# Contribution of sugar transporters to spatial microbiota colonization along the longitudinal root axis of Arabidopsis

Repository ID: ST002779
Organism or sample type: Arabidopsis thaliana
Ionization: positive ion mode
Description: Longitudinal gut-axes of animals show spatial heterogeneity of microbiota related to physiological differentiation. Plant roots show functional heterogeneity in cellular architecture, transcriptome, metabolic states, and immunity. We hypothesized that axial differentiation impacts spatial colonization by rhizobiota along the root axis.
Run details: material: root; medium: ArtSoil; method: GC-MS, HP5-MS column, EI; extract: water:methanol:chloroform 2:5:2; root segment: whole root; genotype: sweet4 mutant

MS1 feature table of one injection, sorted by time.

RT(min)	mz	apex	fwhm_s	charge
13.85	244.1	1.0e4	2	-
13.85	258.1	6.4e3	2	1
13.85	186.0	2.1e3	2	-
13.85	392.2	4.9e3	3	1
13.85	302.1	3.2e3	4	-
13.85	276.1	2.1e3	3	-
13.87	206.0	2.1e3	2	-
13.87	204.1	1.7e4	2	-
13.87	205.1	4.5e3	2	-
13.89	221.1	1.3e4	2	1
13.89	207.0	6.7e3	3	-
13.89	281.0	6.4e3	2	-
13.89	267.0	2.6e3	3	1
13.89	295.0	2.3e3	2	-
13.89	282.0	2.2e3	2	-
13.89	355.1	1.3e4	2	1
13.89	341.0	8.3e3	2	-
13.89	431.1	7.4e3	2	1
13.89	401.0	4.0e3	2	1
13.89	342.0	3.2e3	2	-
13.89	343.0	2.3e3	2	-
13.91	118.0	3.6e3	3	-
13.92	246.0	4.1e3	2	-
13.92	299.0	3.7e3	3	1
13.92	270.0	3.0e3	2	-
13.93	305.1	2.6e3	2	-
13.93	227.0	2.2e3	2	-
13.95	199.1	1.1e4	3	1
13.95	109.0	2.5e3	4	-
13.97	174.0	3.6e3	2	-
13.97	142.1	5.9e3	3	-
13.97	218.1	6.4e3	4	-
13.97	189.1	6.0e3	2	-
13.97	203.0	3.3e3	2	-
13.98	146.1	5.2e3	4	-
13.99	157.1	7.9e3	2	-
13.99	256.1	5.2e3	2	-
14.00	117.0	1.0e4	3	-
14.00	292.1	5.1e3	2	-
14.00	219.1	4.2e3	4	-
